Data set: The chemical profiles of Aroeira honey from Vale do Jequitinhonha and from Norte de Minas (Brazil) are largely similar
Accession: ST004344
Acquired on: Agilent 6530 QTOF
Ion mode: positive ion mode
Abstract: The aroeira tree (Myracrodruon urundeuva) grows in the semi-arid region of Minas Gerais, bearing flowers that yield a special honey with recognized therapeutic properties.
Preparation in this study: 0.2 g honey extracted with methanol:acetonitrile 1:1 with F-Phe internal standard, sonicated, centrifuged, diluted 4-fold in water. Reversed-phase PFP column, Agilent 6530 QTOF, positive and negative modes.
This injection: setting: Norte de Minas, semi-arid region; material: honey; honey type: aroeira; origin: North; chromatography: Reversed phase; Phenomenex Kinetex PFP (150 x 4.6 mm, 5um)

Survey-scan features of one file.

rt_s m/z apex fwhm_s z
695 247.089 1.1e3 7 -
695 153.089 2.1e3 8 -
695 478.168 1.7e3 6 -
695 293.133 1.3e3 4 -
695 251.124 1.3e3 10 -
695 271.111 1.2e3 8 -
695 207.137 1.2e3 4 -
695 270.119 1.2e3 2 -
695 241.033 1.2e3 6 -
695 311.136 1.0e3 6 -
696 241.119 2.2e3 5 -
696 281.097 1.7e3 14 -
696 122.131 1.3e3 7 -
696 201.123 1.2e3 7 -
696 253.106 1.2e3 8 -
696 195.118 1.1e3 6 -
696 384.194 1.0e3 6 -
696 245.036 9.6e2 3 -
696 361.146 9.3e2 9 -
696 641.335 1.9e3 5 -
696 144.099 1.0e3 11 -
696 133.063 1.0e3 6 -
697 257.134 2.8e3 11 -
697 229.141 2.7e3 5 -
697 365.104 1.7e3 9 -
697 311.109 1.1e3 10 -
697 395.170 1.0e3 6 -
697 143.060 9.5e2 7 -
697 349.094 2.1e3 8 -
697 150.126 1.8e3 7 -
697 149.094 1.4e3 4 -
697 297.109 1.3e3 3 -
697 123.115 1.0e3 6 -
698 263.124 2.2e3 4 -
698 185.114 1.7e3 9 -
698 197.116 1.5e3 5 -
698 190.086 9.7e2 6 -
698 441.800 1.5e3 4 -
698 269.099 1.5e3 4 -
698 379.276 1.3e3 3 -
698 152.015 9.9e2 9 -
699 227.124 3.3e3 5 -
699 330.170 1.4e3 6 -
699 317.114 1.2e3 6 -
699 385.148 1.2e3 5 -
699 223.129 3.5e3 8 -
699 191.103 2.0e3 4 -
699 181.052 1.9e3 7 -
699 217.080 1.7e3 5 -
699 143.058 1.3e3 11 -
699 137.095 1.1e3 8 -
699 261.044 1.1e3 6 -
699 154.121 1.0e3 6 -
699 126.967 1.0e3 11 -
699 412.172 9.5e2 5 -
700 537.252 4.2e3 4 1
700 297.239 2.3e3 29 -
700 374.231 1.5e3 4 -
700 137.058 1.2e3 9 -
700 391.285 1.1e3 6 -
700 153.136 9.6e2 7 -
700 195.093 2.6e3 7 -
700 244.941 1.9e3 19 -
700 532.294 1.5e3 5 -
700 337.117 1.4e3 5 -
701 265.099 2.2e3 8 -
701 261.102 2.1e3 7 -
701 109.073 1.5e3 12 -
701 122.127 1.3e3 6 -
701 413.163 1.1e3 2 -
701 334.158 1.1e3 3 -
701 382.148 1.1e3 20 -
701 209.112 1.5e3 5 -
701 318.122 1.4e3 4 -
701 280.151 1.3e3 5 -
701 432.186 1.2e3 5 -
701 174.183 1.1e3 3 -
702 118.918 3.2e3 41 -
702 243.118 2.3e3 6 -
702 373.182 1.4e3 6 -
702 186.148 1.4e3 52 -
702 414.196 1.1e3 4 -
702 240.133 1.1e3 4 -
702 403.210 1.0e3 4 -
702 151.036 9.6e2 7 -
702 406.216 2.7e3 4 2
702 277.136 1.5e3 5 -
702 331.110 1.4e3 11 -
702 243.939 1.0e3 8 -
702 287.144 1.0e3 8 -
703 410.149 4.1e3 4 -
703 198.124 9.5e2 3 -
703 369.060 1.7e3 27 -
703 307.110 1.4e3 8 -
703 317.121 1.3e3 4 -
703 134.892 1.1e3 19 -
703 407.121 9.6e2 8 -
704 441.798 1.2e3 6 -
704 132.100 1.2e3 11 -
704 221.115 9.6e2 13 -
704 328.146 9.5e2 6 -
704 293.128 3.6e3 6 1
704 113.962 1.6e3 38 -
704 261.126 1.3e3 10 -
704 137.964 1.1e3 13 -
704 127.072 1.1e3 24 -
705 445.795 2.8e3 117 1
705 211.092 2.3e3 3 -
705 348.122 1.7e3 9 -
705 111.089 1.4e3 6 -
705 632.257 1.3e3 7 -
705 271.118 9.9e2 6 -
705 163.041 9.7e2 7 -
705 365.108 1.6e3 10 -
705 123.116 1.2e3 11 -
705 153.088 1.2e3 9 -
705 257.132 1.0e3 4 -
705 150.109 1.0e3 6 -
706 344.148 2.1e3 3 -
706 255.119 1.2e3 9 -
706 163.074 1.1e3 13 -
706 336.106 1.0e3 13 -
706 427.145 1.0e3 5 -
706 179.141 9.6e2 23 -
706 396.134 9.3e2 2 -
706 331.171 2.1e3 6 -
706 142.121 1.8e3 8 -
706 110.067 1.7e3 10 -
706 105.041 1.5e3 5 -
706 311.109 1.2e3 5 -
706 223.095 1.1e3 13 -
706 289.154 1.1e3 4 -
706 307.115 1.1e3 3 -
706 241.135 1.0e3 3 -
706 239.087 9.5e2 8 -
707 234.061 4.1e3 4 -
707 237.006 3.4e3 4 -
707 233.073 1.7e3 10 -
707 228.063 1.4e3 7 -
707 427.101 1.3e3 11 -
707 311.104 1.1e3 7 -
707 269.134 9.4e2 7 -
707 250.038 3.5e3 4 -
707 495.098 2.9e3 4 -
707 237.109 2.7e3 5 -
707 175.022 2.7e3 5 -
707 107.049 2.6e3 5 -
707 469.151 2.5e3 3 -
707 232.027 2.5e3 4 -
707 379.108 2.2e3 4 -
707 288.978 2.1e3 3 -
707 217.051 2.1e3 5 -
707 150.126 1.7e3 11 -
707 136.111 1.7e3 14 -
707 249.040 1.7e3 8 -
707 235.060 1.5e3 4 -
707 146.060 1.4e3 14 -
707 179.104 1.4e3 4 -
708 309.129 3.3e3 5 1
708 363.121 2.6e3 5 -
708 451.186 1.5e3 4 -
708 221.031 1.4e3 3 -
708 153.090 1.2e3 16 -
708 234.206 1.1e3 3 -
708 239.125 1.1e3 13 -
708 367.127 1.1e3 14 -
708 147.981 9.9e2 4 -
708 262.237 3.5e3 4 -
708 291.194 3.1e3 11 -
708 369.150 3.0e3 5 -
708 133.063 1.4e3 4 -
708 361.218 1.2e3 3 -
708 270.116 1.2e3 11 -
708 151.110 1.1e3 15 -
708 319.110 1.0e3 4 -
708 221.115 9.7e2 5 -
709 191.105 3.9e3 5 -
709 111.043 2.4e3 6 -
709 135.115 2.0e3 5 -
709 253.102 2.0e3 4 -
709 153.128 1.8e3 7 -
709 210.147 1.8e3 4 -
709 133.099 1.5e3 16 -
709 305.068 1.3e3 4 -
709 335.143 1.2e3 2 -
709 283.084 4.2e3 5 -
709 209.116 3.9e3 5 -
709 163.111 2.6e3 5 -
709 181.121 2.3e3 5 -
709 355.170 2.0e3 12 1
709 316.117 1.4e3 5 -
709 292.196 1.2e3 8 -
710 246.205 3.4e3 5 -
710 428.229 3.1e3 5 2
710 315.105 1.8e3 9 -
710 281.044 1.5e3 14 -
710 198.148 1.4e3 5 -
710 265.097 1.3e3 8 -
710 111.086 1.3e3 4 -
710 165.054 1.1e3 14 -
710 299.085 9.6e2 5 -
710 333.155 3.9e3 6 -
710 137.058 3.3e3 5 -
710 240.942 2.5e3 21 -
710 243.155 2.3e3 9 -
710 454.198 1.7e3 4 -
710 136.020 1.2e3 10 -
710 373.178 1.0e3 3 -
710 425.221 1.0e3 2 -
711 439.183 1.0e3 8 -
711 158.153 3.3e3 34 -
711 129.101 2.0e3 48 -
711 159.082 1.8e3 17 -
711 150.123 1.7e3 13 -
711 104.105 1.1e3 20 -
711 151.074 9.7e2 7 -
712 412.176 2.2e3 5 -
712 348.124 1.9e3 10 -
712 275.118 1.4e3 4 -
712 353.152 1.2e3 10 -
712 413.170 1.1e3 6 -
712 194.117 9.7e2 8 -
712 581.277 3.1e3 5 -
712 405.104 1.2e3 3 -
712 425.213 1.1e3 3 -
712 477.822 1.1e3 22 -
712 337.114 9.7e2 7 -
713 365.112 2.1e3 8 1
713 279.062 1.8e3 6 -
713 368.066 1.5e3 9 -
713 256.097 1.1e3 6 -
713 182.096 1.1e3 4 -
713 353.089 9.3e2 4 -
713 365.108 2.4e3 6 1
713 369.061 2.0e3 10 -
713 421.071 1.3e3 4 -
713 279.162 1.1e3 4 -
713 100.931 1.1e3 11 -
713 134.096 9.8e2 10 -
714 228.101 3.9e3 4 1
714 213.147 3.3e3 6 -
714 253.140 3.2e3 8 -
714 210.091 2.5e3 3 -
714 105.033 1.4e3 9 -
714 235.089 1.4e3 11 -
714 311.138 1.0e3 8 -
714 204.888 9.8e2 12 -
714 296.087 1.9e3 3 -
714 269.132 1.3e3 5 -
714 271.115 1.2e3 6 -
714 349.105 1.0e3 3 -
715 265.022 1.4e3 19 -
715 293.129 1.4e3 3 -
715 427.143 1.3e3 7 -
715 170.996 9.7e2 6 -
715 249.108 2.5e3 5 -
715 376.200 1.9e3 11 -
715 251.121 1.1e3 9 -
716 455.180 1.8e3 10 -
716 201.016 1.4e3 4 -
716 303.143 1.3e3 5 -
716 116.930 1.2e3 12 -
716 111.090 1.1e3 6 -
716 315.153 3.4e3 15 -
716 109.075 1.8e3 7 -
716 201.122 1.7e3 27 -
716 130.065 1.4e3 8 -
716 330.171 1.0e3 5 -
717 325.125 2.4e3 8 -
717 265.142 2.2e3 4 1
717 129.101 1.8e3 11 -
717 144.173 1.8e3 8 -
717 119.084 1.7e3 7 -
717 331.107 1.7e3 11 -
717 245.076 1.5e3 12 -
717 207.098 1.1e3 11 -
717 363.165 1.0e3 8 -
717 267.156 9.6e2 6 -
717 348.121 2.7e3 12 -
717 221.114 1.3e3 11 -
717 406.250 1.2e3 9 -
717 351.139 9.4e2 8 -
718 305.129 3.9e3 5 -
718 220.111 3.2e3 4 -
718 121.028 2.4e3 31 -
718 278.135 1.9e3 4 -
718 346.153 1.7e3 6 -
718 186.147 1.2e3 9 -
718 241.091 1.0e3 8 -
718 353.299 9.6e2 3 -
719 405.245 2.2e3 11 -
719 297.109 2.1e3 3 -
719 105.069 1.7e3 9 -
719 244.940 1.6e3 12 -
719 257.118 1.4e3 3 -
719 217.104 1.4e3 37 -
719 306.131 1.4e3 6 -
719 281.171 1.1e3 7 -
719 943.991 1.1e3 28 -
719 273.094 1.0e3 6 -
719 348.085 1.8e3 47 -
719 397.141 1.8e3 4 -
719 176.984 1.6e3 4 -
719 361.094 1.2e3 5 -
719 349.183 1.1e3 12 -
719 193.157 1.1e3 17 -
719 234.149 9.5e2 5 -
720 450.243 3.2e3 4 2
720 352.095 1.8e3 14 -
720 251.159 1.5e3 7 -
720 133.048 1.2e3 8 -
720 261.131 1.2e3 19 -
720 143.062 1.2e3 20 -
720 414.267 1.2e3 7 -
720 289.128 1.1e3 9 -
720 167.107 9.9e2 8 -
720 313.124 2.7e3 7 -
720 335.138 2.4e3 6 -
720 449.790 2.0e3 18 -
720 112.954 1.6e3 6 -
720 441.798 1.4e3 7 -
720 111.044 1.3e3 7 -
720 165.090 1.0e3 26 -
720 153.132 1.0e3 10 -
720 423.152 9.8e2 6 -
720 325.271 9.4e2 10 -
721 367.164 3.7e3 5 1
721 363.110 1.3e3 13 -
721 336.107 1.2e3 5 -
721 313.176 1.2e3 18 -
721 263.124 1.1e3 9 -
721 209.049 9.6e2 4 -
721 353.243 2.2e3 5 -
721 198.147 1.6e3 7 -
721 170.995 1.2e3 4 -
721 238.140 1.2e3 3 -
721 135.114 1.1e3 6 -
721 123.115 1.1e3 9 -
721 303.146 1.1e3 5 -
721 261.127 1.0e3 3 -
721 195.134 1.0e3 11 -
721 137.094 9.5e2 4 -
721 249.041 9.5e2 9 -
722 102.127 2.3e3 64 -
722 223.131 1.7e3 10 -
722 158.190 1.5e3 6 -
722 287.142 1.3e3 5 -
722 111.089 1.2e3 4 -
722 477.820 1.1e3 5 -
722 355.128 3.2e3 6 -
722 417.207 1.2e3 7 -
722 116.976 1.2e3 4 -
722 160.078 1.1e3 9 -
722 317.123 1.0e3 4 -
723 115.959 1.9e3 4 -
723 391.283 1.6e3 4 -
723 141.091 1.0e3 7 -
724 381.146 1.1e3 5 -
725 109.103 1.1e3 4 -
725 171.102 2.1e3 8 -
725 285.115 1.1e3 3 -
726 115.962 2.9e3 4 -
726 299.089 2.2e3 5 -
726 122.965 2.0e3 4 -
726 124.959 1.6e3 4 -
726 157.085 1.2e3 5 -
726 145.050 1.1e3 5 -
726 158.003 1.0e3 5 -
727 131.950 4.3e3 4 -
727 439.806 4.1e3 3 -
727 408.787 4.0e3 3 -
727 137.964 3.5e3 3 -
727 165.902 3.4e3 4 -
727 115.930 3.2e3 5 -
727 396.015 2.9e3 4 -
727 105.936 2.3e3 4 -
727 101.939 2.0e3 4 -
727 111.969 1.3e3 4 -
727 188.856 1.1e3 4 -
727 168.982 4.2e3 4 -
727 140.961 3.6e3 6 -
727 170.982 3.6e3 4 -
727 222.959 3.3e3 4 -
727 129.952 3.1e3 4 -
727 114.957 2.7e3 4 -
727 205.086 2.6e3 4 -
727 151.035 2.5e3 5 -
727 263.900 2.4e3 3 -
727 185.042 2.4e3 6 -
727 243.056 1.7e3 4 -
727 411.038 1.4e3 3 -
727 144.983 1.3e3 4 -
727 247.929 1.1e3 3 -
727 212.037 9.5e2 4 -
728 268.064 3.6e3 14 -
728 297.240 1.3e3 4 -
728 185.900 1.1e3 4 -
728 319.118 1.0e3 4 -
728 261.905 1.8e3 4 -
